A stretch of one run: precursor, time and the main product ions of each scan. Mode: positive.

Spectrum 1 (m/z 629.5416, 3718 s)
mass_to_charge=201.0847, rel_int=6
mass_to_charge=215.2293, rel_int=10
mass_to_charge=287.1607, rel_int=7
mass_to_charge=295.2740, rel_int=25
mass_to_charge=313.2052, rel_int=87
mass_to_charge=331.3545, rel_int=8
mass_to_charge=341.2602, rel_int=6
mass_to_charge=342.3470, rel_int=7
mass_to_charge=369.3429, rel_int=11
mass_to_charge=377.3513, rel_int=9
mass_to_charge=387.3141, rel_int=90
mass_to_charge=389.2796, rel_int=100
mass_to_charge=537.5122, rel_int=8
mass_to_charge=611.6412, rel_int=100

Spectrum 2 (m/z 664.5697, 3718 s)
mass_to_charge=309.3652, rel_int=73
mass_to_charge=311.2559, rel_int=82
mass_to_charge=356.3352, rel_int=5
mass_to_charge=403.4905, rel_int=3
mass_to_charge=538.6422, rel_int=3
mass_to_charge=551.4961, rel_int=4
mass_to_charge=552.3544, rel_int=14
mass_to_charge=607.0560, rel_int=6
mass_to_charge=608.3657, rel_int=100
mass_to_charge=609.1259, rel_int=7
mass_to_charge=628.7285, rel_int=4
mass_to_charge=646.7198, rel_int=16
mass_to_charge=647.5024, rel_int=6

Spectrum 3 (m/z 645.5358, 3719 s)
mass_to_charge=203.1750, rel_int=10
mass_to_charge=204.1542, rel_int=6
mass_to_charge=259.2921, rel_int=4
mass_to_charge=270.1671, rel_int=17
mass_to_charge=287.2230, rel_int=92
mass_to_charge=288.1790, rel_int=79
mass_to_charge=341.3131, rel_int=56
mass_to_charge=342.3129, rel_int=58
mass_to_charge=361.3045, rel_int=13
mass_to_charge=362.2976, rel_int=17
mass_to_charge=554.5877, rel_int=4
mass_to_charge=611.5556, rel_int=4
mass_to_charge=628.5798, rel_int=100
mass_to_charge=629.6938, rel_int=17

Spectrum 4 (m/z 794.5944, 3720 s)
mass_to_charge=146.9799, rel_int=13
mass_to_charge=184.0709, rel_int=100
mass_to_charge=389.2998, rel_int=3
mass_to_charge=589.5475, rel_int=5
mass_to_charge=611.5298, rel_int=5
mass_to_charge=735.5203, rel_int=24
mass_to_charge=794.5999, rel_int=11

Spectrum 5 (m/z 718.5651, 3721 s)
mass_to_charge=184.0895, rel_int=92
mass_to_charge=363.0891, rel_int=19
mass_to_charge=406.4203, rel_int=30
mass_to_charge=437.7973, rel_int=39
mass_to_charge=494.5533, rel_int=33
mass_to_charge=513.1099, rel_int=71
mass_to_charge=664.5638, rel_int=100
mass_to_charge=684.4718, rel_int=31
mass_to_charge=699.8177, rel_int=63
mass_to_charge=701.0706, rel_int=36
mass_to_charge=702.6461, rel_int=24
mass_to_charge=710.2596, rel_int=40

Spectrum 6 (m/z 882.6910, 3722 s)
mass_to_charge=184.1071, rel_int=17
mass_to_charge=478.3675, rel_int=13
mass_to_charge=492.4543, rel_int=11
mass_to_charge=615.9931, rel_int=11
mass_to_charge=657.5333, rel_int=11
mass_to_charge=675.7036, rel_int=9
mass_to_charge=699.4587, rel_int=45
mass_to_charge=795.6497, rel_int=11
mass_to_charge=797.8329, rel_int=10
mass_to_charge=822.6212, rel_int=31
mass_to_charge=823.5876, rel_int=100
mass_to_charge=846.7075, rel_int=13
mass_to_charge=864.2653, rel_int=12
mass_to_charge=864.9541, rel_int=10

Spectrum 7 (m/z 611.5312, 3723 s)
mass_to_charge=225.2139, rel_int=32
mass_to_charge=227.1661, rel_int=21
mass_to_charge=263.2819, rel_int=18
mass_to_charge=269.2818, rel_int=40
mass_to_charge=281.2025, rel_int=69
mass_to_charge=287.1870, rel_int=75
mass_to_charge=295.2676, rel_int=91
mass_to_charge=297.3233, rel_int=20
mass_to_charge=307.3768, rel_int=21
mass_to_charge=313.2149, rel_int=54
mass_to_charge=351.3806, rel_int=21
mass_to_charge=369.2612, rel_int=100
mass_to_charge=371.3446, rel_int=38
mass_to_charge=537.5101, rel_int=31

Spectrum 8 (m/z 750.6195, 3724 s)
mass_to_charge=184.0629, rel_int=100
mass_to_charge=185.0100, rel_int=28
mass_to_charge=186.1109, rel_int=11

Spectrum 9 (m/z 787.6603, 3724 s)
mass_to_charge=184.0374, rel_int=100
mass_to_charge=265.2907, rel_int=17
mass_to_charge=478.5424, rel_int=7
mass_to_charge=480.4823, rel_int=13
mass_to_charge=619.2198, rel_int=10
mass_to_charge=641.6440, rel_int=11
mass_to_charge=643.5671, rel_int=4
mass_to_charge=663.7284, rel_int=27
mass_to_charge=723.7377, rel_int=5
mass_to_charge=728.7391, rel_int=12
mass_to_charge=731.3705, rel_int=29
mass_to_charge=745.8068, rel_int=13
mass_to_charge=769.8627, rel_int=26
mass_to_charge=787.6704, rel_int=29

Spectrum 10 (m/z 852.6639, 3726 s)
mass_to_charge=183.9964, rel_int=100
mass_to_charge=185.0421, rel_int=18
mass_to_charge=186.1235, rel_int=9
mass_to_charge=711.6479, rel_int=5
mass_to_charge=770.7471, rel_int=10
mass_to_charge=793.6685, rel_int=33
mass_to_charge=809.9105, rel_int=4
mass_to_charge=834.6273, rel_int=4

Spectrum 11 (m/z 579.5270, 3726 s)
mass_to_charge=95.0844, rel_int=100
mass_to_charge=97.1001, rel_int=74
mass_to_charge=109.0999, rel_int=70
mass_to_charge=111.1155, rel_int=35
mass_to_charge=121.0997, rel_int=46
mass_to_charge=123.1152, rel_int=36
mass_to_charge=135.1150, rel_int=38
mass_to_charge=137.1306, rel_int=23
mass_to_charge=149.1306, rel_int=23
mass_to_charge=237.2358, rel_int=26
mass_to_charge=266.2809, rel_int=32
mass_to_charge=310.3066, rel_int=23
mass_to_charge=337.2692, rel_int=29
mass_to_charge=579.5225, rel_int=33

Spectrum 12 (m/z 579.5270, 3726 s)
mass_to_charge=112.0993, rel_int=23
mass_to_charge=153.0706, rel_int=21
mass_to_charge=227.1531, rel_int=27
mass_to_charge=232.7751, rel_int=22
mass_to_charge=239.1049, rel_int=35
mass_to_charge=297.1016, rel_int=25
mass_to_charge=391.8796, rel_int=28
mass_to_charge=535.2462, rel_int=26
mass_to_charge=549.3167, rel_int=68
mass_to_charge=550.4667, rel_int=39
mass_to_charge=561.7186, rel_int=58
mass_to_charge=562.5820, rel_int=19
mass_to_charge=565.1257, rel_int=20
mass_to_charge=570.3995, rel_int=100

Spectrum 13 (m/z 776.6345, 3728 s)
mass_to_charge=184.0079, rel_int=100
mass_to_charge=184.9996, rel_int=27
mass_to_charge=186.0101, rel_int=10

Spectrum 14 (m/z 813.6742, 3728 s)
mass_to_charge=184.0249, rel_int=100
mass_to_charge=185.0853, rel_int=11
mass_to_charge=755.5970, rel_int=7
mass_to_charge=796.7281, rel_int=25

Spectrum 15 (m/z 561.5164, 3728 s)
mass_to_charge=93.0688, rel_int=17
mass_to_charge=95.0845, rel_int=100
mass_to_charge=97.1001, rel_int=100
mass_to_charge=107.0841, rel_int=21
mass_to_charge=109.0999, rel_int=83
mass_to_charge=111.1156, rel_int=44
mass_to_charge=121.0998, rel_int=34
mass_to_charge=123.1153, rel_int=43
mass_to_charge=133.0995, rel_int=17
mass_to_charge=135.1153, rel_int=23
mass_to_charge=149.1302, rel_int=20
mass_to_charge=245.2242, rel_int=20
mass_to_charge=263.2335, rel_int=49
mass_to_charge=561.5179, rel_int=33

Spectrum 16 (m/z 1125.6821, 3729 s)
mass_to_charge=843.4113, rel_int=12
mass_to_charge=899.5995, rel_int=42
mass_to_charge=955.4819, rel_int=85
mass_to_charge=1011.6647, rel_int=100
mass_to_charge=1067.6063, rel_int=53
mass_to_charge=1107.9275, rel_int=8
mass_to_charge=1125.6818, rel_int=14

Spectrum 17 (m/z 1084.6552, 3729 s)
mass_to_charge=390.0122, rel_int=5
mass_to_charge=494.1851, rel_int=4
mass_to_charge=551.6151, rel_int=4
mass_to_charge=802.2163, rel_int=4
mass_to_charge=1011.6150, rel_int=35
mass_to_charge=1067.0464, rel_int=14
mass_to_charge=1067.6595, rel_int=100
mass_to_charge=1069.5316, rel_int=4

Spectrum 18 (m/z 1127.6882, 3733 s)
mass_to_charge=753.9799, rel_int=9
mass_to_charge=845.4320, rel_int=8
mass_to_charge=900.5989, rel_int=17
mass_to_charge=901.6455, rel_int=20
mass_to_charge=903.0907, rel_int=8
mass_to_charge=929.6650, rel_int=10
mass_to_charge=955.7520, rel_int=9
mass_to_charge=956.5754, rel_int=13
mass_to_charge=957.7009, rel_int=62
mass_to_charge=1012.7115, rel_int=38
mass_to_charge=1013.6893, rel_int=100
mass_to_charge=1056.1439, rel_int=9
mass_to_charge=1069.7977, rel_int=55
mass_to_charge=1109.9651, rel_int=10

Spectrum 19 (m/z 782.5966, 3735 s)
mass_to_charge=95.0844, rel_int=8
mass_to_charge=109.0998, rel_int=5
mass_to_charge=121.0995, rel_int=3
mass_to_charge=124.9985, rel_int=3
mass_to_charge=146.9797, rel_int=33
mass_to_charge=184.0706, rel_int=100
mass_to_charge=294.3112, rel_int=8
mass_to_charge=391.3152, rel_int=45
mass_to_charge=392.2873, rel_int=8
mass_to_charge=393.3311, rel_int=11
mass_to_charge=419.3464, rel_int=10
mass_to_charge=577.5015, rel_int=7
mass_to_charge=599.4888, rel_int=11
mass_to_charge=723.5190, rel_int=5

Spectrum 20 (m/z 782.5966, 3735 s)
mass_to_charge=599.4907, rel_int=12
mass_to_charge=723.5792, rel_int=100
mass_to_charge=724.3463, rel_int=4
mass_to_charge=764.6881, rel_int=5

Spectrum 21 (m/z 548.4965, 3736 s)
mass_to_charge=107.0478, rel_int=100
mass_to_charge=121.0633, rel_int=4
mass_to_charge=149.0577, rel_int=39
mass_to_charge=163.1096, rel_int=15
mass_to_charge=184.0713, rel_int=4
mass_to_charge=193.0101, rel_int=7
mass_to_charge=264.2627, rel_int=4
mass_to_charge=305.1345, rel_int=10
mass_to_charge=306.1378, rel_int=9

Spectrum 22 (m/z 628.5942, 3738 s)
mass_to_charge=250.2495, rel_int=12
mass_to_charge=252.2652, rel_int=4
mass_to_charge=262.2493, rel_int=100
mass_to_charge=264.2649, rel_int=38
mass_to_charge=280.2598, rel_int=18
mass_to_charge=282.2752, rel_int=8

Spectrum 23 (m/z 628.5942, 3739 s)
mass_to_charge=262.2396, rel_int=56
mass_to_charge=264.2552, rel_int=18
mass_to_charge=280.3272, rel_int=4
mass_to_charge=598.7167, rel_int=17
mass_to_charge=610.6459, rel_int=100

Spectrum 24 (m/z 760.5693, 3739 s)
mass_to_charge=184.0705, rel_int=100
mass_to_charge=380.9179, rel_int=4
mass_to_charge=441.2628, rel_int=4
mass_to_charge=510.4600, rel_int=3
mass_to_charge=516.4353, rel_int=4
mass_to_charge=691.5923, rel_int=8
mass_to_charge=741.0734, rel_int=3
mass_to_charge=743.5326, rel_int=15
mass_to_charge=749.3013, rel_int=3

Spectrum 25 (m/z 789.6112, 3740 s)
mass_to_charge=184.0567, rel_int=100
mass_to_charge=185.1214, rel_int=26
mass_to_charge=198.1414, rel_int=4
mass_to_charge=271.1825, rel_int=8
mass_to_charge=479.6598, rel_int=6
mass_to_charge=505.2617, rel_int=11
mass_to_charge=507.2123, rel_int=6
mass_to_charge=519.4774, rel_int=4
mass_to_charge=665.6613, rel_int=13
mass_to_charge=733.3342, rel_int=33
mass_to_charge=772.0187, rel_int=4
mass_to_charge=779.4364, rel_int=8

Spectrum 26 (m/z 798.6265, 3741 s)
mass_to_charge=184.0466, rel_int=33
mass_to_charge=591.6849, rel_int=3
mass_to_charge=592.8716, rel_int=4
mass_to_charge=739.0189, rel_int=15
mass_to_charge=739.7516, rel_int=100
mass_to_charge=740.6857, rel_int=5

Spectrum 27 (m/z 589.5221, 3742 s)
mass_to_charge=172.1095, rel_int=47
mass_to_charge=230.2236, rel_int=59
mass_to_charge=309.2784, rel_int=50
mass_to_charge=364.1948, rel_int=50
mass_to_charge=394.3798, rel_int=50
mass_to_charge=431.5152, rel_int=62
mass_to_charge=454.5250, rel_int=82
mass_to_charge=478.2723, rel_int=46
mass_to_charge=530.6841, rel_int=65
mass_to_charge=532.7165, rel_int=100
mass_to_charge=570.6420, rel_int=59
mass_to_charge=571.6967, rel_int=95
mass_to_charge=582.2867, rel_int=50
mass_to_charge=585.6049, rel_int=47

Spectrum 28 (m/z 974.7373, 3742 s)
mass_to_charge=546.5400, rel_int=5
mass_to_charge=632.6733, rel_int=31
mass_to_charge=650.7234, rel_int=10
mass_to_charge=914.7415, rel_int=5
mass_to_charge=956.7908, rel_int=100

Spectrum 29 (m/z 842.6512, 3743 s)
mass_to_charge=184.1066, rel_int=100
mass_to_charge=425.4557, rel_int=15
mass_to_charge=464.5667, rel_int=19
mass_to_charge=522.3042, rel_int=16
mass_to_charge=562.3976, rel_int=19
mass_to_charge=731.4391, rel_int=23
mass_to_charge=765.3260, rel_int=17
mass_to_charge=783.5194, rel_int=46
mass_to_charge=787.4752, rel_int=49
mass_to_charge=800.5698, rel_int=18
mass_to_charge=823.8113, rel_int=17
mass_to_charge=825.0110, rel_int=41
mass_to_charge=828.7507, rel_int=19
mass_to_charge=833.2904, rel_int=17

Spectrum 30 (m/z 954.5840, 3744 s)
mass_to_charge=264.2966, rel_int=40
mass_to_charge=546.7344, rel_int=33
mass_to_charge=630.7192, rel_int=100
mass_to_charge=632.6121, rel_int=40
mass_to_charge=657.3939, rel_int=37
mass_to_charge=770.7405, rel_int=77
mass_to_charge=839.8694, rel_int=33
mass_to_charge=863.5284, rel_int=51
mass_to_charge=872.6606, rel_int=32
mass_to_charge=894.6075, rel_int=67
mass_to_charge=895.7430, rel_int=52
mass_to_charge=917.8981, rel_int=31
mass_to_charge=936.0460, rel_int=91
mass_to_charge=937.1110, rel_int=74

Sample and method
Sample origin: Homo sapiens
Mass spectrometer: LTQ Orbitrap Velos
Study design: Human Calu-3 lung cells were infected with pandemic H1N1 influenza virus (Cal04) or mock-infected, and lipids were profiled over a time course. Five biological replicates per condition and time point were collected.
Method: lipidomics LC-MS/MS, positive mode, C18 column, LTQ Orbitrap Velos
Time: 7 h
Material: cultured lung cells, lipid extract
Extract: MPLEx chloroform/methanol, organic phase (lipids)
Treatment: mock infection
Strain: Calu-3
Dataset: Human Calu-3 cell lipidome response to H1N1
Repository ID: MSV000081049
